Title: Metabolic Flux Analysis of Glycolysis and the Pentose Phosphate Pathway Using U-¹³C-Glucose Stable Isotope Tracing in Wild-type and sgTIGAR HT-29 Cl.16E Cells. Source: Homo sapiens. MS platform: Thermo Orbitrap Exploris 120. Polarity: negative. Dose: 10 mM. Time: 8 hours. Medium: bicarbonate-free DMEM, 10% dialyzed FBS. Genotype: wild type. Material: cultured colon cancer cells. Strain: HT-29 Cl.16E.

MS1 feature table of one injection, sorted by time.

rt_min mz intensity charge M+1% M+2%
4.25 904.0089 1.7e6 - - -
4.25 986.0116 1.7e6 - - -
4.25 657.9994 1.2e6 - - -
4.25 1015.0315 8.6e5 - - -
4.25 96.7570 8.4e5 - - -
4.25 117.2579 5.8e5 - - -
4.26 732.0156 5.7e5 - - -
4.26 469.0116 1.6e6 - - -
4.26 891.5261 1.6e6 - - -
4.26 633.0084 1.4e6 - - -
4.26 985.5098 6.4e5 - - -
4.27 932.5271 1.3e6 - - -
4.28 365.0315 8.4e5 - - -
4.28 117.2579 5.6e5 - - -
4.29 551.0600 1.5e6 - - -
4.29 633.0693 1.4e6 - - -
4.29 974.0311 1.1e6 - - -
4.29 403.0001 9.0e5 - - -
4.29 209.0044 5.5e5 - - -
4.29 973.5294 1.9e6 - - -
4.29 895.0177 7.9e5 - - -
4.29 76.2561 7.1e5 - - -
4.29 1010.0433 5.9e5 - - -
4.29 308.0309 6.4e5 - - -
4.30 822.0059 1.4e6 - - -
4.30 387.0478 6.7e5 - - -
4.30 263.0125 6.1e5 - - -
4.31 447.0348 7.8e5 - - -
4.31 272.0186 1.4e6 - - -
4.31 469.0509 1.3e6 - - -
4.31 928.0425 1.3e6 - - -
4.31 145.9655 6.9e5 - - -
4.31 977.1249 4.8e5 - - -
4.32 944.0066 1.2e6 - - -
4.32 601.0337 7.4e5 - - -
4.32 282.9757 6.2e5 - - -
4.33 305.0124 1.9e6 - - -
4.33 387.0047 7.6e5 - - -
4.33 974.0297 7.5e5 - - -
4.33 977.0210 8.9e5 - - -
4.33 823.0065 5.7e5 - - -
4.33 882.0519 4.7e5 - - -
4.34 850.5253 5.7e5 - - -
4.34 168.9894 5.2e5 - - -
4.34 100.3346 2.7e5 - - -
4.34 650.0127 6.3e5 - - -
4.34 82.1115 2.7e5 - - -
4.35 328.9843 5.1e5 - - -
4.35 158.2599 2.8e5 - - -
4.35 410.9872 1.6e6 - - -
4.35 345.0154 1.2e6 - - -
4.35 427.0186 1.1e6 - - -
4.35 895.0183 8.2e5 - - -
4.35 783.0259 4.0e5 - - -
4.36 1026.0101 1.5e6 - - -
4.36 813.0154 1.3e6 - - -
4.36 862.0030 1.2e6 - - -
4.36 568.0093 4.9e5 - - -
4.36 370.0108 3.2e5 - - -
4.36 591.0246 9.3e5 - - -
4.36 891.5269 5.7e5 - - -
4.36 118.9695 5.0e5 - - -
4.36 741.0045 3.5e5 - - -
4.37 201.0574 4.2e5 - - -
4.37 529.0695 4.0e5 - - -
4.37 120.0316 3.2e5 - - -
4.37 76.2560 2.9e5 - - -
4.38 423.1121 6.3e5 - - -
4.38 1037.9906 4.6e5 - - -
4.38 446.9816 2.9e5 - - -
4.38 733.0123 2.5e5 - - -
4.38 124.0074 2.0e5 - - -
4.38 341.1089 1.6e6 - - -
4.38 740.0028 1.1e6 - - -
4.39 485.0031 1.3e6 - - -
4.39 903.5074 6.6e5 - - -
4.39 739.5016 3.8e5 - - -
4.39 320.9970 3.4e5 - - -
4.39 938.0818 3.2e5 - - -
4.39 611.0406 2.6e5 - - -
4.40 492.9903 1.3e6 1 17 -
4.40 1026.5114 6.5e5 - - -
4.40 862.5053 5.1e5 - - -
4.40 130.0874 4.6e5 - - -
4.40 874.4866 4.5e5 - - -
4.40 821.5042 3.8e5 - - -
4.40 259.0911 3.7e5 - - -
4.40 944.5085 5.4e5 2 76 -
4.40 778.9920 3.1e5 - - -
4.40 73.0000 2.1e5 - - -
4.41 119.0170 6.4e5 - - -
4.41 996.9890 5.6e5 2 63 -
4.41 164.0387 4.7e5 - - -
4.41 246.0417 4.1e5 - - -
4.41 956.4889 3.6e5 - - -
4.41 529.0380 2.6e5 - - -
4.41 860.9949 2.3e5 - - -
4.41 873.9846 9.3e5 - - -
4.41 1008.9695 8.8e5 - - -
4.41 305.0139 5.4e5 - - -
4.41 915.4873 3.7e5 - - -
4.41 697.9976 3.5e5 - - -
4.41 1002.5054 3.1e5 - - -
4.42 914.9863 8.1e5 - - -
4.42 955.9875 6.5e5 - - -
4.42 927.4687 3.0e5 - - -
4.42 119.0543 2.1e5 - - -
4.43 791.9818 7.2e5 - - -
4.43 750.9802 5.7e5 - - -
4.43 967.9680 4.4e5 - - -
4.43 709.9785 3.8e5 - - -
4.43 832.9833 7.0e5 2 73 -
4.43 112.0517 6.8e5 - - -
4.43 992.9952 2.9e5 - - -
4.43 910.9927 2.4e5 - - -
4.43 492.0509 2.0e5 - - -
4.43 472.0037 5.3e5 - - -
4.43 223.0129 2.5e5 - - -
4.43 896.0217 2.5e5 - - -
4.43 775.0789 2.1e5 - - -
4.44 926.9668 6.9e5 1 28 -
4.44 918.9795 3.7e5 - - -
4.44 886.4664 2.6e5 - - -
4.44 815.0174 2.3e5 - - -
4.44 792.4833 4.2e5 - - -
4.44 758.9672 2.1e5 - - -
4.45 754.9735 4.8e5 - - -
4.45 718.0130 4.2e5 - - -
4.45 803.9622 3.7e5 - - -
4.45 897.9458 2.5e5 - - -
4.45 980.4513 2.2e5 - - -
4.45 882.0188 2.0e5 - - -
4.45 885.9653 4.5e5 - - -
4.46 143.9914 1.5e6 - - -
4.46 762.9608 4.2e5 - - -
4.46 946.9345 2.2e5 - - -
4.46 307.9975 6.2e5 - - -
4.46 799.9685 2.3e5 - - -
4.46 934.9538 2.1e5 2 80 -
4.47 225.9945 5.9e5 - - -
4.47 554.0069 5.2e5 1 16 -
4.47 938.9478 2.2e5 2 74 -
4.47 856.9443 2.2e5 - - -
4.47 1032.9304 1.9e5 - - -
4.47 390.0005 8.1e5 - - -
4.47 844.9637 5.2e5 - - -
4.47 968.4689 2.2e5 - - -
4.48 979.9480 2.2e5 - - -
4.48 341.1088 4.6e5 - - -
4.48 836.9763 3.5e5 1 25 -
4.48 840.9705 2.3e5 - - -
4.48 223.0279 4.3e5 - - -
4.48 672.9705 4.1e5 - - -
4.48 852.9512 2.2e5 - - -
4.49 143.9915 1.7e6 - - -
4.49 335.1478 2.5e5 - - -
4.49 614.9860 2.1e5 - - -
4.50 154.0622 3.8e5 - - -
4.50 443.1406 2.5e5 - - -
4.50 161.0455 1.9e5 - - -
4.51 201.0255 1.3e6 - - -
4.51 112.0517 5.3e5 - - -
4.51 195.0510 1.7e6 - - -
4.51 141.0134 3.3e5 - - -
4.52 648.0463 5.8e5 - - -
4.52 730.0492 3.1e5 1 20 35
4.52 836.0136 2.5e5 1 29 32
4.52 154.0622 1.7e6 - - -
4.52 88.0404 9.4e5 - - -
4.52 566.0432 7.0e5 1 15 29
4.52 672.0076 4.0e5 1 14 28
4.52 754.0105 3.6e5 1 21 28
4.52 590.0044 2.2e5 - - -
4.52 235.9736 2.0e5 - - -
4.52 119.0170 1.3e6 1 4 -
4.52 320.0340 1.2e6 - - -
4.52 402.0370 1.1e6 1 11 30
4.52 484.0401 8.5e5 1 12 22
4.52 173.0453 7.5e5 - - -
4.52 154.9474 7.1e5 - - -
4.52 238.0309 6.4e5 - - -
4.52 322.0408 3.0e5 1 20 -
4.52 240.0376 2.1e5 - - -
4.53 145.0620 6.0e5 - - -
4.53 161.0090 3.6e5 - - -
4.53 663.0571 3.3e5 - - -
4.53 687.0183 2.2e5 - - -
4.53 583.0607 2.1e5 - - -
4.53 221.0307 1.8e6 1 8 23
4.53 89.0244 6.7e5 - - -
4.53 581.0540 4.4e5 1 16 -
4.53 499.0509 3.8e5 1 19 -
4.53 298.1296 2.2e5 - - -
4.53 769.0217 2.1e5 - - -
4.54 215.0649 1.8e6 1 7 22
4.54 173.0454 1.6e6 - - -
4.54 196.9943 1.6e6 - - -
4.54 116.9286 4.1e5 - - -
4.54 92.0345 4.1e5 - - -
4.54 259.0911 3.2e5 - - -
4.54 256.9611 1.9e5 - - -
4.54 159.0023 1.8e6 - - -
4.54 154.9474 1.4e6 - - -
4.54 165.0405 1.1e6 1 9 -
4.54 172.9579 9.8e5 - - -
4.54 178.9837 7.9e5 - - -
4.54 417.0479 4.0e5 - - -
4.54 134.0472 3.9e5 1 11 -
4.54 335.0449 3.7e5 - - -
4.54 83.0251 3.4e5 - - -
4.54 298.0852 2.7e5 - - -
4.54 419.0546 2.5e5 - - -
4.54 280.0286 2.5e5 - - -
4.54 177.0404 2.4e5 - - -
4.54 124.0074 2.3e5 - - -
4.54 299.0081 2.3e5 - - -
4.54 85.0295 2.2e5 - - -
4.54 337.0517 2.0e5 - - -
4.55 185.0544 8.4e5 - - -
4.55 91.0505 8.2e5 - - -
4.55 200.0678 6.3e5 - - -
4.55 146.0652 4.7e5 - - -
4.55 141.0191 4.7e5 - - -
4.55 77.0155 2.8e5 - - -
4.55 148.0718 2.7e5 - - -
4.55 187.0611 2.3e5 - - -
4.55 232.9247 2.2e5 - - -
4.55 293.0044 1.9e5 - - -
4.55 248.0532 1.2e6 1 9 -
4.55 128.0353 1.2e6 - - -
4.55 250.0600 4.6e5 - - -
4.55 152.9958 2.3e5 - - -
4.55 185.0762 2.2e5 - - -
4.55 229.0805 2.1e5 - - -
4.56 171.0387 1.7e6 - - -
4.56 109.0407 1.1e6 - - -
4.56 244.0826 1.1e6 1 16 14
4.56 211.0013 9.9e5 1 7 -
4.56 150.0786 6.3e5 - - -
4.56 183.0606 5.7e5 - - -
4.56 286.0488 4.8e5 - - -
4.56 179.0561 3.3e5 1 16 -
4.56 135.0299 3.3e5 - - -
4.56 173.0180 3.0e5 - - -
4.56 295.1023 2.1e5 - - -
4.56 89.0244 8.0e5 - - -
4.56 137.0357 4.6e5 - - -
4.56 416.1450 2.7e5 - - -
4.57 170.0435 9.8e5 - - -
4.57 256.0915 7.7e5 - - -
4.57 136.0517 2.7e5 - - -
4.57 334.0497 2.3e5 - - -
4.57 149.0753 1.5e6 - - -
4.57 499.2184 5.1e5 - - -
4.57 269.0878 3.1e5 - - -
4.57 278.1180 2.2e5 - - -
4.57 257.0755 2.0e5 - - -
4.57 234.0529 7.7e5 - - -
4.57 233.0495 6.0e5 - - -
4.57 235.0562 5.8e5 - - -
4.57 212.0289 4.5e5 - - -
4.57 487.1781 2.6e5 - - -
4.57 488.0851 2.0e5 - - -
4.58 317.1264 1.2e6 - - -
4.58 316.1230 9.6e5 - - -
4.58 318.1297 8.1e5 1 19 9
4.58 155.0656 7.1e5 - - -
4.58 391.0711 5.7e5 1 12 -
4.58 85.0043 5.2e5 - - -
4.58 473.0741 4.9e5 - - -
4.58 395.1159 4.6e5 - - -
4.58 369.1221 3.8e5 - - -
4.58 203.0205 3.6e5 - - -
4.58 84.0455 2.9e5 - - -
4.58 132.0681 2.7e5 - - -
4.58 314.1101 2.7e5 - - -
4.58 231.0369 2.6e5 - - -
4.58 158.9391 2.2e5 - - -
4.58 581.1041 2.1e5 - - -
4.58 149.0753 1.8e6 - - -
4.58 167.0438 1.3e6 1 6 7
4.58 148.0719 1.2e6 - - -
4.58 150.0787 1.2e6 - - -
4.58 146.0590 4.6e5 - - -
4.58 555.0772 4.6e5 - - -
4.58 101.0720 4.2e5 - - -
4.58 131.0647 3.9e5 - - -
4.58 477.1191 3.5e5 1 27 -
4.58 130.0615 2.5e5 - - -
4.58 499.1011 2.5e5 - - -
4.58 125.0357 2.4e5 - - -
4.59 118.0510 1.7e6 - - -
4.59 413.0530 6.0e5 1 14 10
4.59 331.0500 4.0e5 1 18 -
4.59 93.0458 3.1e5 - - -
4.59 559.1221 2.9e5 1 24 -
4.59 641.1252 2.5e5 - - -
4.59 309.0681 4.6e5 - - -
4.59 637.0803 3.2e5 1 26 -
4.59 723.1285 2.1e5 1 24 -
4.60 249.0468 5.2e5 - - -
4.60 577.0592 3.7e5 1 18 -
4.60 495.0561 4.0e5 - - -
4.60 641.0905 2.0e5 - - -
4.61 116.9286 5.8e5 - - -
4.61 719.0834 2.4e5 1 25 -
4.62 743.0448 2.6e5 - - -
4.62 509.0217 3.2e5 - - -
4.62 738.9998 4.0e5 1 24 -
4.63 672.9707 2.1e5 1 25 -
4.63 91.0504 6.9e5 - - -
4.63 656.9967 6.2e5 - - -
4.63 154.9474 6.0e5 - - -
4.63 492.9905 3.6e5 1 16 -
4.64 633.0354 6.1e5 1 15 6
4.64 143.9915 5.6e5 - - -
4.64 574.9935 5.2e5 1 17 -
4.64 410.9873 4.0e5 1 12 -
4.64 345.0155 2.7e5 1 13 -
4.64 715.0384 2.0e5 1 25 -
4.64 821.0028 2.6e5 - - -
4.64 194.9058 2.4e5 - - -
4.64 427.0186 2.3e5 - - -
4.65 116.9286 7.4e5 - - -
4.66 160.9355 2.1e5 - - -
4.66 230.0394 1.8e6 - - -
4.66 154.9474 6.4e5 - - -
4.66 832.0962 2.3e5 - - -
4.66 172.9579 4.2e5 - - -
4.66 645.0144 2.8e5 1 19 -
4.66 378.1517 2.3e5 - - -
4.67 165.0404 1.3e6 1 9 -
4.67 201.0255 1.1e6 - - -
4.67 102.0560 6.6e5 - - -
4.67 137.0357 6.5e5 - - -
4.67 139.0433 5.4e5 - - -
4.67 563.0111 5.1e5 1 15 -
4.67 134.0563 4.0e5 - - -
4.67 135.0299 3.9e5 - - -
4.67 183.0606 3.5e5 - - -
4.67 322.1133 3.5e5 - - -
4.67 176.0441 3.2e5 - - -
4.67 158.9391 2.5e5 - - -
4.67 286.1021 2.3e5 - - -
4.67 115.0421 2.2e5 - - -
4.67 91.0505 7.4e5 - - -
4.67 481.0081 5.2e5 1 11 -
4.67 562.1260 4.8e5 - - -
4.67 644.1290 3.1e5 - - -
4.67 283.2643 3.0e5 - - -
4.67 110.0724 2.1e5 - - -
4.67 218.0303 1.9e5 - - -
4.68 299.0972 9.3e5 1 13 22
4.68 480.1227 7.8e5 1 22 -
4.68 319.0912 5.9e5 1 11 -
4.68 399.0050 4.3e5 - - -
4.68 200.0678 3.9e5 - - -
4.68 136.0516 3.3e5 - - -
4.68 75.0088 3.3e5 - - -
4.68 295.1023 3.2e5 - - -
4.68 77.0155 2.8e5 - - -
4.68 331.1136 2.3e5 - - -
4.68 317.0020 2.1e5 - - -
4.68 155.0593 2.0e5 - - -
4.68 152.9958 8.9e5 - - -
4.68 95.0251 8.0e5 1 8 13
4.68 93.0458 4.7e5 - - -
4.68 234.9989 3.8e5 - - -
4.68 253.0094 2.8e5 - - -
4.68 219.0338 2.4e5 - - -
4.68 106.0418 2.0e5 - - -
4.69 165.0405 1.5e6 - - -
4.69 308.0978 1.5e6 1 10 14
4.69 89.0244 9.3e5 1 5 -
4.69 171.0064 9.2e5 - - -
4.69 115.0424 7.5e5 - - -
4.69 737.2258 7.3e5 1 24 11
4.69 213.0493 6.3e5 - - -
4.69 130.0874 4.2e5 - - -
4.69 819.2290 3.2e5 1 36 -
4.69 289.0952 2.8e5 - - -
4.69 197.0220 2.4e5 - - -
4.69 243.0770 2.2e5 - - -
4.69 117.0491 2.1e5 - - -
4.69 281.2486 2.1e5 - - -
4.69 292.0722 2.0e5 - - -
4.69 76.0314 1.6e6 - - -
4.69 134.0563 1.5e6 - - -
4.69 573.2195 1.3e6 1 26 -
4.69 272.0864 1.1e6 1 19 17
4.69 655.2226 9.2e5 1 20 -
4.69 189.0128 7.7e5 - - -
4.69 319.1268 7.1e5 - - -
4.69 288.0917 6.3e5 - - -
4.69 135.0597 5.2e5 - - -
4.69 70.0298 3.9e5 - - -
4.69 153.0282 3.1e5 - - -
4.69 117.0298 2.6e5 - - -
4.69 257.0431 2.4e5 - - -
4.69 324.0830 2.4e5 - - -
